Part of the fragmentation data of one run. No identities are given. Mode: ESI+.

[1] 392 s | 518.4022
104.0802:55 105.0839:3 132.0782:15 518.4030:100

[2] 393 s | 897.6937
75.0134:6 93.0266:25 133.0266:3 299.2833:6 317.2947:100 318.2980:21 395.3091:5

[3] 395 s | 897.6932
75.0127:6 93.0265:39 104.0779:4 133.0261:5 141.1377:4 155.1589:6 225.2457:5 299.2820:6 317.2945:100 318.2982:25 319.3040:3 395.3047:4 440.3080:3 471.3244:21 472.3304:8 473.3320:3 524.3071:5 555.2825:4 878.5723:3 894.5710:9 895.5778:3

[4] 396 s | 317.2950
75.0139:24 91.0260:38 93.0413:42 95.0578:34 105.0438:78 107.0593:59 109.0749:26 119.0601:65 121.0771:51 123.0575:28 131.0611:67 133.0774:100 135.0571:34 143.0625:60 145.0783:55 147.0585:30 147.0948:41 149.0736:26 155.0629:33 157.0792:66 159.0591:24 159.0958:70 161.0751:33 163.0925:32 169.0813:28 171.0963:53 173.0752:33 173.1124:49 175.0924:37 177.0695:40 183.0992:42 185.1146:42 189.1094:28 197.1149:26 199.1305:32 301.2036:36

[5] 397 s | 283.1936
79.0246:17 91.0258:21 93.0416:24 95.0579:19 105.0434:44 107.0589:69 109.0748:22 119.0608:46 121.0769:27 131.0613:20 133.0775:34 135.0578:15 143.0624:22 145.0787:59 147.0581:18 147.0946:30 149.0747:18 157.0802:40 159.0595:24 159.0957:30 161.0756:30 163.0912:21 169.0802:20 171.0971:28 173.0758:36 173.1122:34 175.0921:100 183.0982:16 185.1137:20 187.0930:20 189.1098:25 197.1156:19 211.1302:19 213.1104:16 227.1638:17 283.1932:70

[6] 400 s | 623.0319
289.9309:5 323.1875:26 324.1922:5 325.2029:4 331.9446:8 351.9517:7 353.9470:4 393.9645:17 413.9709:10 415.9667:11 455.9832:12 457.9777:5 475.9900:18 477.9856:30 540.0038:78 541.0065:9 558.0165:24 623.0319:100

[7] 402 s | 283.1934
91.0265:15 93.0421:17 95.0215:13 95.0579:18 105.0433:33 107.0596:59 109.0390:12 109.0746:19 119.0605:36 121.0768:18 131.0621:22 133.0779:18 135.0576:12 143.0630:16 145.0787:38 147.0571:13 147.0945:24 149.0739:22 157.0796:24 159.0599:25 159.0957:19 161.0758:24 161.1116:15 163.0912:19 169.0813:12 171.0968:21 173.0760:32 173.1127:22 175.0921:100 187.0930:17 187.1295:12 189.1093:19 201.1092:16 213.1112:19 227.1266:18 283.1936:65

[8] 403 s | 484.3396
136.0499:6 146.9865:13 148.9831:1 150.0676:2 164.0834:1 206.1327:2 220.1504:1 276.2221:1 346.2993:1 360.3149:35 361.3187:8 362.3222:1 409.2931:20 410.2975:13 411.2980:3 440.2812:1 481.3302:2 482.3686:2 484.3391:100

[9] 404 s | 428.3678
84.9993:94 86.0023:6 144.0798:13 267.2555:6 369.2914:21 370.2949:5 428.3681:100

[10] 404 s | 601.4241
95.0580:3 107.0590:8 109.0389:3 121.0762:6 133.0774:3 135.0565:7 145.0794:4 147.0943:3 149.0742:12 159.0592:4 159.0961:4 161.0748:4 161.1122:4 163.0912:14 173.0758:5 173.1124:4 175.0922:50 176.0960:7 177.1074:10 189.1089:19 201.1095:3 215.1250:3 255.1968:6 265.1818:5 283.1935:61 284.1976:13 301.2053:100 302.2082:22 601.4247:8

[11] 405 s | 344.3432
74.0292:64 93.0416:23 105.0439:25 107.0592:42 109.0388:25 119.0610:32 121.0767:32 131.0616:23 133.0781:31 135.0571:25 143.0623:21 145.0790:29 147.0591:19 147.0939:18 149.0737:85 150.0778:14 157.0798:26 159.0595:28 159.0963:22 161.0751:27 163.0917:27 171.0964:21 173.0758:27 173.1128:27 175.0921:100 183.0982:16 187.1288:16 189.1103:23 215.1267:31 227.1279:28 265.1809:20 283.1931:63 300.2224:25 342.1721:21 342.2339:34 344.3429:81

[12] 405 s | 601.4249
107.0592:10 109.0387:4 119.0605:3 121.0767:9 133.0773:3 135.0575:8 145.0791:3 149.0739:11 159.0594:4 159.0963:5 161.0757:5 161.1113:3 163.0917:13 171.0965:3 173.0759:4 173.1125:4 175.0922:50 176.0959:6 177.1075:10 187.0928:4 189.1092:19 190.1138:3 201.1093:4 215.1268:3 227.1284:4 255.1971:6 265.1827:3 283.1938:58 284.1965:12 301.2053:100 302.2086:22 601.4234:9

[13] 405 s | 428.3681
84.9997:84 86.0027:4 109.0747:3 144.0791:19 145.0827:3 267.2538:7 369.2919:19 370.2990:5 428.3669:100

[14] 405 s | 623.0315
289.9319:5 323.1884:77 324.1916:17 325.2019:10 331.9455:7 344.3442:4 351.9506:6 353.9469:5 393.9628:14 395.9582:4 413.9708:11 415.9651:11 455.9830:16 457.9785:5 475.9892:14 477.9861:30 540.0043:82 541.0070:9 558.0147:27 623.0311:100

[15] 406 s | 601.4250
107.0592:11 119.0610:6 121.0771:9 123.0554:4 133.0770:4 135.0575:10 135.0941:4 145.0787:4 147.0939:6 149.0746:14 157.0810:5 159.0599:4 159.0963:7 161.0757:7 163.0918:18 171.0965:4 173.0776:6 173.1125:9 175.0923:51 175.1286:5 176.0968:8 177.1073:10 185.1133:4 187.0931:4 189.1085:26 199.1280:4 215.1253:5 227.1274:4 243.1586:4 255.1967:8 265.1822:6 283.1930:56 284.1978:15 301.2044:100 302.2077:24 601.4263:8

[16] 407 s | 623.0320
287.9339:4 289.9308:5 323.1887:33 324.1917:7 325.2032:5 331.9453:8 351.9500:6 373.9564:4 393.9640:17 413.9713:11 415.9663:10 455.9822:15 457.9762:4 475.9901:17 477.9850:31 478.9830:4 540.0045:76 541.0075:11 558.0153:23 623.0319:100

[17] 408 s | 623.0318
289.9313:6 323.1885:15 325.2035:4 331.9459:9 351.9516:6 393.9640:16 413.9705:11 415.9677:10 455.9823:14 457.9784:6 475.9889:18 477.9850:29 478.9820:5 540.0038:78 541.0052:11 558.0148:25 623.0309:100

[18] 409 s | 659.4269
104.0790:2 107.0582:1 119.0614:1 147.0945:1 157.0774:1 185.1119:1 189.0736:1 297.1759:1 323.1931:1 324.1888:1 325.2052:4 326.2064:1 327.2208:1 338.1741:3 339.1821:3 341.1979:3 342.1955:1 343.1763:2 343.2125:2 344.1856:1 344.3422:8 345.3482:1 353.1620:1 355.1794:3 356.1856:3 357.1964:6 358.1960:2 359.1739:1 359.2081:1 371.1794:1 639.3996:1 641.4266:1 656.3986:3 656.4672:2 657.4147:13 659.4283:100

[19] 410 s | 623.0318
289.9319:5 323.1881:9 331.9451:8 351.9505:6 393.9641:15 413.9715:10 415.9660:11 455.9825:16 457.9784:4 475.9900:17 477.9859:29 540.0046:87 541.0059:9 558.0148:29 559.0201:4 623.0318:100

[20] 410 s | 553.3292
105.0426:31 119.0601:27 121.0401:31 121.0771:41 131.0620:21 133.0779:38 143.0629:32 145.0793:42 155.0643:27 157.0800:55 159.0963:21 169.0813:44 171.0972:51 173.1124:26 181.0822:34 182.0883:20 183.0982:37 193.0821:25 195.0980:39 196.1067:44 197.1138:41 199.1302:24 207.0997:30 208.1072:27 209.1148:46 211.1310:100 212.1366:24 221.1157:33 223.1316:40 225.1479:32 233.1169:22 235.1330:41 237.1482:40 319.1946:28 535.3199:22 553.3282:68

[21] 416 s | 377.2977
109.0388:4 123.0557:7 179.1240:100 180.1275:12 359.2855:3 377.2975:26

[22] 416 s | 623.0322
289.9308:5 331.9456:7 351.9523:6 393.9646:18 395.9600:4 413.9698:10 415.9659:9 455.9817:16 457.9806:4 475.9908:14 477.9861:28 540.0042:80 541.0074:9 558.0147:28 623.0319:100

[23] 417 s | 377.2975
109.0385:4 123.0558:17 179.1239:100 180.1272:12 193.1407:3 321.2328:8 377.2975:31

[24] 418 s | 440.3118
84.9989:1 95.0053:1 124.0120:2 125.0199:2 130.0073:1 149.0602:1 152.0461:9 153.0495:1 166.0637:2 176.0856:1 194.0984:2 211.0785:1 222.1308:1 236.1473:2 264.1795:1 292.2119:1 306.2301:1 360.3155:7 361.3177:1 362.2960:2 376.3110:19 377.3134:5 378.3242:1 421.2641:3 422.2679:1 425.2874:3 440.3119:100

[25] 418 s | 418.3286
90.0087:6 108.0215:17 336.3170:45 337.3202:12 354.3287:100 355.3319:25 399.2794:5

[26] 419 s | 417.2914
90.0093:4 108.0207:15 119.0615:4 126.0679:4 154.1034:4 295.1823:4 313.1964:7 331.2039:10 336.3177:48 337.3195:15 354.3281:100 355.3309:24 377.2959:4 399.2801:65 400.2826:7 415.2471:5 417.2875:3

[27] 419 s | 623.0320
289.9312:5 291.9246:4 331.9440:9 351.9515:7 393.9641:18 395.9579:4 413.9704:12 415.9670:8 455.9832:14 457.9809:4 475.9903:17 477.9854:29 540.0037:84 541.0063:8 558.0150:28 623.0320:100

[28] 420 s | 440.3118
84.9992:8 105.0410:3 107.0596:4 117.0467:3 130.9779:3 133.0795:5 136.9120:3 152.0474:13 157.0801:3 159.0948:4 166.0663:3 173.0774:3 173.1113:3 191.1065:4 194.0967:6 211.0753:12 227.1667:3 272.1482:6 307.2118:3 320.2478:3 325.2206:3 341.1755:4 360.3169:4 376.3121:24 377.2968:18 378.3068:8 379.3306:3 405.2593:5 406.2613:5 421.2613:50 422.2679:24 423.2718:3 425.2863:4 437.2820:6 438.3070:5 440.3118:100

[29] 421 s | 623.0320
289.9328:6 331.9446:9 351.9517:6 393.9638:16 395.9589:4 413.9703:10 415.9668:11 455.9829:14 457.9799:4 475.9897:19 477.9848:29 478.9863:4 540.0034:82 541.0065:9 558.0148:23 623.0317:100

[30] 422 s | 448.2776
91.0247:3 98.9535:2 105.0435:4 109.0774:2 119.0624:3 126.0094:2 128.0368:2 130.9801:3 133.0809:2 134.0734:10 135.0767:2 149.0217:2 156.0570:33 159.0953:2 184.0518:5 196.1171:4 202.0670:38 214.1255:5 225.1519:4 257.0518:2 277.1635:2 287.1876:35 288.1904:7 293.1718:2 305.1335:2 329.1879:2 331.2008:2 359.1790:6 367.3075:2 373.1847:2 383.2682:2 430.2678:5 445.2212:2 445.3037:2 446.3204:2 448.2770:100

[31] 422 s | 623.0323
269.9237:5 289.9309:5 291.9268:4 329.9495:4 331.9443:10 351.9513:8 393.9636:19 413.9701:11 415.9670:11 455.9834:16 457.9783:5 475.9891:18 477.9849:32 540.0040:87 541.0071:10 558.0154:27 623.0314:100

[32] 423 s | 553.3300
119.0594:44 121.0410:35 121.0772:32 123.0539:36 125.0360:70 133.0782:56 143.0616:52 145.0791:49 157.0844:93 159.0946:48 163.0932:44 171.0986:46 173.1132:37 183.0985:50 196.1059:57 197.1109:63 201.0713:43 207.0996:42 208.1060:41 211.1332:100 225.1121:46 226.9554:34 227.1637:34 233.1121:43 235.1170:42 237.1442:60 260.1464:35 263.1369:35 277.1463:38 277.1875:64 305.1443:34 315.1591:32 319.1989:84 320.2006:53 359.1843:32 551.3535:48

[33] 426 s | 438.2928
84.9997:25 95.0533:1 119.0226:1 119.0611:2 121.0774:1 135.0570:1 143.0479:1 144.0574:4 144.0762:2 145.0845:1 147.0997:1 154.0360:1 163.0535:1 169.0829:3 175.0947:1 179.1265:1 184.0536:2 187.1285:1 213.1404:1 223.0790:1 311.1867:5 316.1566:1 325.2096:2 373.1968:1 383.3079:4 421.2675:2 435.3310:2 436.2987:2 436.3396:2 438.2933:100

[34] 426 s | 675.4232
145.0788:4 171.1005:3 229.1046:3 243.1220:4 299.1513:5 313.1698:3 317.1646:4 327.1487:7 327.1821:7 327.2174:3 339.1840:17 340.1900:5 341.1978:15 342.2025:8 343.1790:15 343.2124:11 344.1837:3 354.1735:4 355.1789:39 356.1843:13 357.1969:29 358.1997:6 359.1741:5 359.2126:12 360.2168:3 371.1748:15 372.1774:6 373.1947:20 374.1966:5 375.2032:6 389.1930:4 657.4161:4 672.3956:21 673.4068:100 675.4230:95

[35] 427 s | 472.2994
315.2197:4 375.2433:3 412.2757:73 413.2797:21 472.2990:100

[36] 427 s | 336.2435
152.0848:3 195.0713:8 224.1127:100 225.1156:13 336.2435:47

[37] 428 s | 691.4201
163.0542:14 191.0848:11 231.1203:26 283.1198:10 315.1461:13 315.1867:11 325.1772:10 327.1831:17 339.1799:27 341.1969:15 343.1770:23 343.2154:18 344.1827:10 355.1795:60 356.1837:25 357.1576:12 357.1945:61 358.1973:11 359.2082:30 367.1844:20 371.1759:51 372.1823:16 373.1913:44 374.1946:15 375.2073:20 387.1751:13 389.1883:24 521.2838:12 522.2944:13 523.2712:16 563.2954:27 673.4081:18 674.4110:15 688.3936:34 689.4011:59 691.4202:100

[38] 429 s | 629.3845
107.0592:14 121.0773:10 133.0776:13 135.0575:12 145.0804:11 147.0576:11 147.0944:16 149.0371:16 163.0550:100 164.0583:11 171.0961:12 175.0560:19 177.0718:23 185.1131:15 189.0729:15 197.1157:15 199.0928:13 203.0896:12 209.1138:13 211.1320:13 217.1059:15 227.1284:11 241.1074:15 251.1676:24 257.1383:11 269.1779:28 279.1622:29 297.1736:83 298.1779:20 315.1848:53 316.1894:11 339.1877:10 593.3586:11 611.3744:22 627.4035:11 629.3906:15

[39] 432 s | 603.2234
444.2269:2 471.2149:4 472.2231:4 482.2058:6 483.2113:8 484.1969:5 485.2001:2 488.2175:5 497.1953:6 498.2018:59 499.2087:68 500.2132:26 501.2206:11 516.2134:5 517.2158:2 520.2066:8 521.2133:3 525.1891:5 526.1978:10 527.2055:73 528.2066:28 529.2100:11 530.1906:5 543.2017:10 544.2065:14 545.2133:6 546.2202:3 548.2056:5 559.2329:3 603.2228:100

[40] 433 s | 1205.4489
513.3345:9 514.3419:4 527.2075:3 603.2237:100 604.2263:38 605.2352:19 606.2372:6

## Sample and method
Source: Sarcophyton glaucum
MS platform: maXis
Sample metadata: material: soft coral, dried; extract: dichloromethane-methanol (1:1); method: C18 reverse phase, ESI positive, maXis; setting: marine, 5-30 m depth
Dataset: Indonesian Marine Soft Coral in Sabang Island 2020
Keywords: Diterpenoid, Cembrane, Sabang Island
